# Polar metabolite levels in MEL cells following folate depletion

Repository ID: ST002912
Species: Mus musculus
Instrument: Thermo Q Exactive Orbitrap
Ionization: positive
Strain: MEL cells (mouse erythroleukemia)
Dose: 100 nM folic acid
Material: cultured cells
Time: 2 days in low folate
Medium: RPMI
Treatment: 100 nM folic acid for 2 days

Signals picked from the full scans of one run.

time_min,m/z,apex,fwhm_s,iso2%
7.44,122.084,4.7e7,14,-
7.44,241.154,5.0e6,21,-
7.44,327.158,1.1e6,21,-
7.44,75.076,1.0e6,16,-
7.48,116.076,2.0e6,21,-
7.48,116.036,1.7e6,16,-
7.48,121.081,1.6e6,16,-
7.48,219.019,1.1e6,23,-
7.48,786.163,1.0e6,14,-
7.52,116.067,4.0e6,9,-
7.52,231.134,1.8e6,18,-
7.59,136.076,3.3e6,9,-
7.59,152.047,1.2e6,222,-
7.67,182.081,4.3e7,16,-
7.67,192.108,1.8e7,16,-
7.67,165.054,6.8e6,16,-
7.67,174.085,2.2e6,16,-
7.67,145.099,1.7e6,11,-
7.67,123.044,1.4e6,14,-
7.67,188.101,1.4e6,16,-
7.71,206.102,6.8e6,16,-
7.71,122.081,5.8e6,14,-
7.71,191.105,1.2e6,16,-
7.90,162.112,1.5e7,14,-
7.97,810.132,2.2e6,16,10
8.05,264.107,4.3e6,13,2
8.05,252.107,1.1e6,14,-
8.07,385.128,1.4e6,13,4
8.09,213.123,9.6e5,64,-
8.21,173.092,6.3e6,16,1
8.24,166.053,2.3e6,14,4
8.24,244.129,1.3e6,18,-
8.32,306.129,8.7e6,15,2
8.36,279.118,8.3e6,12,1
8.36,344.090,4.8e6,11,4
8.40,213.016,3.3e6,14,-
8.40,269.039,2.6e6,11,-
8.40,230.042,1.1e6,14,-
8.44,247.057,1.9e7,14,2
8.45,292.115,1.7e6,10,3
8.47,254.069,2.2e7,16,4
8.47,390.114,5.6e6,16,3
8.47,574.094,1.2e6,16,-
8.49,276.051,1.3e6,11,-
8.51,201.016,3.1e6,14,-
8.51,163.053,9.6e5,74,-
8.55,247.140,6.6e6,14,-
8.59,237.108,7.1e6,11,-
8.59,383.399,1.2e6,18,-
8.63,212.095,2.3e7,23,4
8.63,238.092,2.9e6,9,-
8.63,74.096,2.7e6,55,-
8.63,338.341,2.5e6,16,-
8.63,255.118,2.4e6,9,-
8.63,265.103,2.2e6,10,-
8.63,253.103,1.7e6,10,-
8.63,401.214,9.8e5,18,-
8.66,209.077,2.1e6,18,-
8.66,225.071,1.9e6,18,-
8.66,208.045,1.2e6,16,-
8.66,330.102,1.0e6,11,-
8.70,174.040,1.4e7,14,-
8.70,210.061,1.3e7,14,1
8.70,192.050,1.0e7,18,1
8.70,302.070,3.3e6,10,4
8.70,276.191,2.5e6,16,-
8.70,146.045,1.8e6,14,-
8.70,190.034,1.1e6,18,-
8.70,156.029,9.6e5,14,-
8.70,148.060,9.5e5,18,-
8.72,274.092,2.9e6,10,-
8.74,198.097,2.9e7,11,1
8.74,713.066,8.1e6,16,75
8.74,180.086,7.8e6,11,-
8.74,711.069,6.9e6,16,-
8.74,717.060,3.6e6,16,43
8.74,709.071,3.5e6,14,-
8.74,145.049,2.2e6,9,-
8.74,177.043,1.2e6,16,-
8.74,446.053,1.2e6,14,-
8.74,162.076,1.1e6,14,-
8.74,179.040,1.1e6,16,-
8.74,224.093,9.8e5,11,-
8.78,203.052,7.4e6,11,-
8.78,340.046,2.5e6,14,-
8.78,226.128,2.4e6,14,-
8.78,232.042,2.1e6,18,-
8.78,74.096,2.0e6,43,-
8.78,310.112,1.7e6,11,-
8.78,336.053,1.3e6,15,-
8.78,285.046,1.3e6,14,-
8.78,130.050,1.2e6,16,-
8.78,122.027,1.2e6,16,-
8.78,74.060,1.1e6,7,-
8.78,444.056,1.1e6,12,-
8.78,85.028,1.0e6,9,-
8.78,127.039,1.0e6,9,-
8.78,342.044,9.9e5,15,-
8.80,338.049,2.7e6,15,-
8.80,383.115,1.2e6,6,-
8.80,332.146,1.1e6,11,-
8.82,156.077,4.7e7,16,-
8.82,165.088,2.4e7,23,-
8.82,120.065,1.9e7,16,-
8.82,440.060,3.7e6,7,19
8.82,125.076,3.4e6,18,-
8.82,380.111,3.4e6,14,-
8.82,184.073,2.0e6,20,-
8.82,110.071,2.0e6,14,-
8.82,349.117,1.9e6,17,-
8.82,118.079,1.8e6,14,-
8.82,102.055,1.8e6,14,-
8.82,164.085,9.4e5,27,-
8.85,441.162,1.5e7,14,5
8.85,446.158,1.4e7,8,3
8.85,445.162,3.6e6,11,-
8.85,125.000,3.3e6,9,-
8.85,251.124,2.0e6,10,-
8.85,258.220,1.9e6,9,-
8.85,550.133,1.6e6,11,-
8.85,458.122,1.4e6,8,-
8.85,448.050,1.0e6,15,-
8.85,257.995,9.8e5,8,-
8.87,336.087,8.8e6,14,3
8.89,258.098,9.7e6,8,-
8.89,258.124,8.0e6,16,-
8.89,90.055,4.8e6,7,-
8.89,516.215,2.6e6,10,-
8.89,523.198,1.9e6,9,-
8.89,258.002,1.3e6,11,-
8.93,258.110,1.3e9,16,1
8.93,280.091,2.4e7,15,-
8.93,362.083,2.2e7,15,3
8.93,284.106,1.2e7,12,-
8.93,262.102,9.9e6,12,-
8.93,537.194,6.5e6,8,-
8.93,361.087,5.4e6,15,-
8.93,259.107,3.9e6,16,-
8.93,296.065,3.6e6,15,-
8.93,283.109,3.2e6,11,-
8.93,666.131,2.3e6,16,-
8.93,261.604,2.2e6,12,-
8.93,132.076,2.2e6,16,-
8.93,132.059,9.7e5,11,-
8.95,515.212,1.4e7,10,-
8.97,86.060,6.2e6,9,-
8.97,125.000,2.9e6,9,-
8.97,258.083,1.5e6,12,-
8.97,258.132,1.4e6,16,-
8.97,768.121,1.3e6,16,-
8.97,258.218,1.2e6,9,-
8.98,397.153,1.7e6,11,-
9.00,132.065,2.0e8,16,1
9.00,90.055,6.3e7,16,-
9.00,258.121,4.9e6,16,-
9.00,258.128,2.9e6,17,-
9.00,258.224,1.4e6,3,-
9.00,258.247,1.1e6,8,-
9.00,285.110,1.0e6,11,-
9.04,129.066,1.7e7,9,-
9.04,114.055,3.7e6,16,-
9.04,132.060,1.4e6,14,-
9.08,91.058,2.4e6,16,-
9.08,94.062,1.8e6,14,-
9.12,217.129,5.9e6,16,-
9.12,203.052,1.8e6,11,-
9.12,123.055,1.3e6,7,-
9.15,376.128,2.6e6,13,4
9.19,348.070,1.3e7,10,2
9.19,329.145,4.2e6,15,2
9.19,170.057,9.2e5,11,-
9.23,147.076,1.6e8,7,-
9.23,332.561,9.3e6,10,-
9.23,84.044,3.6e6,7,-
9.25,542.068,1.0e6,10,2
9.27,123.055,1.1e7,11,-
9.27,146.092,9.4e6,11,-
9.27,73.790,2.2e6,9,-
9.27,73.789,1.6e6,9,-
9.27,105.110,1.5e6,9,-
9.31,664.115,7.5e7,16,6
9.31,131.053,6.2e6,9,-
9.31,147.070,2.6e6,16,-
9.31,169.058,2.0e6,14,-
9.31,686.097,1.8e6,18,-
9.31,220.081,1.6e6,11,-
9.31,147.068,9.3e5,9,-
9.32,348.139,2.1e6,16,-
9.34,104.107,3.4e7,20,-
9.38,147.076,4.8e8,11,1
9.38,130.050,1.6e8,16,-
9.38,84.044,1.2e7,9,-
9.38,148.073,3.1e6,18,-
9.38,101.071,2.3e6,18,-
9.38,144.982,1.9e6,27,-
9.38,250.047,1.1e6,12,-
9.42,130.045,1.1e6,14,-
9.46,473.119,1.8e7,11,3
9.46,87.055,5.4e6,7,-
9.46,440.133,4.4e6,12,1
9.46,361.056,3.3e6,27,3
9.46,420.106,3.2e6,11,4
9.46,378.083,3.0e6,27,-
9.46,383.038,2.5e6,17,4
9.46,368.082,1.1e6,14,1
9.46,361.182,1.1e6,12,-
9.46,377.087,9.3e5,25,-
9.50,159.029,9.9e5,20,-
9.51,251.069,3.0e6,11,-
9.51,493.110,2.4e6,12,25
9.53,133.061,1.8e8,14,1
9.53,116.034,1.5e7,14,-
9.53,87.055,1.2e7,11,-
9.53,141.018,1.1e7,20,-
9.53,155.043,4.2e6,11,-
9.53,74.024,1.6e6,14,-
9.53,88.039,1.2e6,11,-
9.53,134.058,1.2e6,14,-
9.57,177.039,6.4e7,20,1
9.57,199.021,2.1e7,20,-
9.57,194.066,8.1e6,20,-
9.57,90.055,7.7e6,16,-
9.57,129.018,3.2e6,20,-
9.57,95.013,1.6e6,20,-
9.59,372.044,2.9e6,17,-
9.61,375.053,2.6e6,18,6
9.61,284.028,2.0e6,17,-
9.61,104.070,1.9e6,11,-
9.61,214.995,1.1e6,20,-
9.63,308.105,1.7e6,12,-
9.65,567.050,3.2e6,25,-
9.65,391.018,2.5e6,27,4
9.65,425.044,1.5e6,14,-
9.65,375.040,1.3e6,23,-
9.65,162.022,9.8e5,11,-
9.66,308.090,7.1e8,11,4
9.66,311.094,1.1e7,11,5
9.68,179.048,4.2e6,14,-
9.68,76.022,2.2e6,14,-
9.68,233.059,2.0e6,14,-
9.68,76.039,1.3e6,7,-
9.68,252.071,1.1e6,8,-
9.72,399.144,2.1e7,15,4
9.72,330.072,8.4e6,14,1
9.72,615.174,4.6e6,11,-
9.72,252.107,2.3e6,9,-
9.72,346.046,1.2e6,14,-
9.72,637.155,1.1e6,7,-
9.74,298.096,2.7e6,16,-
9.76,148.060,3.8e8,7,-
9.76,106.050,1.8e7,9,-
9.76,84.044,1.3e7,9,-
9.76,291.639,1.2e6,25,-
9.78,513.139,1.7e6,11,-
9.80,491.156,1.0e7,9,4
9.80,216.063,6.7e6,14,-
9.80,76.039,3.6e6,11,-
9.80,184.139,2.3e6,11,-
9.80,148.108,1.3e6,18,-
9.81,399.129,1.3e6,9,-
9.83,102.055,1.7e7,16,-
9.83,184.065,1.1e7,14,-
9.83,184.066,9.2e6,14,-
9.83,184.082,8.1e6,11,-
9.83,206.055,7.8e6,20,-
9.83,184.062,4.7e6,14,-
9.83,184.059,1.5e6,11,-
9.83,184.157,1.4e6,18,-
9.83,86.096,1.1e6,9,-
9.85,367.139,8.2e7,10,2
9.87,184.073,1.6e9,16,1
9.87,148.060,8.7e8,14,1
9.87,130.050,9.6e7,16,1
9.87,84.044,2.0e7,9,-
9.87,185.070,5.8e6,14,-
9.87,125.000,3.6e6,14,-
9.87,149.057,3.2e6,16,-
9.87,154.074,3.1e6,14,-
9.87,98.984,1.8e6,14,-
9.87,222.029,1.3e6,20,-
9.89,480.113,9.6e5,10,-
9.91,184.060,2.2e6,7,-
9.91,389.120,1.4e6,10,-
9.91,353.108,1.4e6,11,-
9.91,333.060,1.2e6,10,-
9.91,131.034,1.2e6,14,-
9.91,427.105,9.2e5,14,-
9.95,262.050,1.3e7,31,2
10.02,336.139,1.4e6,9,1
10.02,265.111,1.3e6,39,-
10.02,351.040,1.0e6,11,2
10.04,280.102,1.2e7,11,2
10.04,262.092,1.7e6,13,-
10.06,134.045,1.7e7,11,-
10.06,88.039,1.9e6,11,-
10.06,139.055,1.7e6,11,-
10.06,116.034,1.4e6,11,-
10.06,360.149,1.0e6,15,-
10.10,428.036,9.6e6,14,3
10.15,522.135,2.6e6,11,-
10.17,361.051,2.0e6,11,-
10.21,339.069,4.7e7,11,2
10.21,489.114,1.8e7,11,3
10.21,118.086,5.0e6,143,-
10.21,234.108,2.1e6,16,-
10.21,348.070,1.5e6,21,4
10.21,479.130,1.3e6,9,4
10.21,677.131,1.3e6,11,-
10.25,296.064,2.8e7,13,2
10.25,315.058,4.0e6,11,2
10.25,192.080,1.2e6,23,-
10.29,608.088,1.8e7,16,5
10.29,245.113,1.1e7,16,1
10.29,625.114,9.2e5,16,-
10.33,204.086,5.8e6,16,-
10.33,615.153,2.1e6,16,-
10.33,324.058,1.6e6,14,-
10.33,630.070,1.3e6,18,-
10.33,138.055,1.1e6,16,-
10.40,260.053,3.9e6,11,-
10.52,231.097,9.3e6,14,-
10.52,349.054,3.4e6,13,2
10.55,241.031,1.7e6,14,-
10.55,249.045,1.2e6,12,10
10.67,314.074,1.4e6,12,1
10.82,335.073,5.5e6,10,3
10.82,223.074,1.1e6,11,8
10.94,243.026,2.4e6,23,-
10.98,570.998,5.1e6,14,16
10.98,261.036,1.9e6,11,-
10.98,627.948,1.3e6,14,23
10.98,546.999,1.1e6,11,14
11.00,508.003,9.0e7,13,3
11.00,529.970,9.2e6,13,15
11.01,212.095,1.5e7,41,4
11.01,428.036,4.7e6,19,3
11.01,545.949,4.4e6,10,3
11.01,273.036,2.4e6,17,-
11.01,136.062,2.2e6,23,-
11.01,586.976,2.2e6,14,-
11.01,97.991,1.4e6,21,-
11.05,348.070,2.9e6,26,-
11.11,287.063,1.2e7,14,2
11.13,346.124,9.5e5,15,-
11.21,405.009,7.7e6,14,3
11.21,584.088,5.9e6,14,4
11.21,422.035,4.1e6,13,3
11.21,195.977,2.3e6,14,-
11.28,291.129,4.3e6,12,1
11.28,191.066,2.0e6,16,-
11.28,744.082,1.9e6,14,6
11.32,123.055,2.7e6,23,-
11.40,427.094,6.5e6,12,-
11.40,261.036,3.6e6,12,2
11.40,225.016,3.3e6,14,-
11.40,278.063,2.9e6,12,-
11.40,243.026,2.3e6,14,-
11.40,127.039,1.7e6,14,-
11.40,431.102,1.6e6,12,-
11.40,283.018,1.5e6,13,-
11.44,207.005,1.1e6,14,-
11.47,375.114,2.8e7,13,2
11.47,362.119,3.3e6,12,3
11.47,187.000,1.3e6,14,-
11.51,242.641,5.2e6,19,-
11.53,470.080,3.7e6,14,4
11.63,203.150,5.0e6,21,-
11.71,467.996,4.5e6,13,2
11.86,344.108,1.6e6,13,2
11.90,613.158,1.5e7,12,10
11.90,616.161,1.6e6,12,12
11.90,619.165,1.0e6,12,11
11.94,307.083,2.7e6,13,-
11.94,277.102,1.6e6,12,-
12.04,499.002,2.4e6,14,3
12.06,502.002,1.9e7,13,3
12.06,484.975,1.7e7,13,3
12.06,506.943,3.3e6,13,15
12.06,563.948,2.0e6,14,3
12.06,547.971,1.7e6,13,15
12.06,263.087,1.5e6,13,-
12.06,444.031,1.3e6,21,-
12.06,523.971,1.2e6,13,10
12.07,422.035,9.6e5,15,-
12.09,249.071,1.1e6,14,-
12.21,322.992,6.0e6,13,2
12.21,341.003,5.6e6,14,2
12.21,310.008,2.3e6,13,2
12.33,238.092,1.2e6,16,-
12.33,210.061,1.1e6,12,-
12.33,505.959,9.7e5,15,-
12.35,483.991,9.2e6,14,3
12.37,215.016,1.5e6,19,-
12.44,189.160,2.9e6,21,-
12.48,74.096,4.2e6,136,-
12.52,118.086,4.2e6,404,-
12.52,152.047,1.0e6,539,-
12.72,357.249,1.5e6,23,2
12.72,390.959,1.3e6,25,-
12.75,144.982,2.0e6,251,-
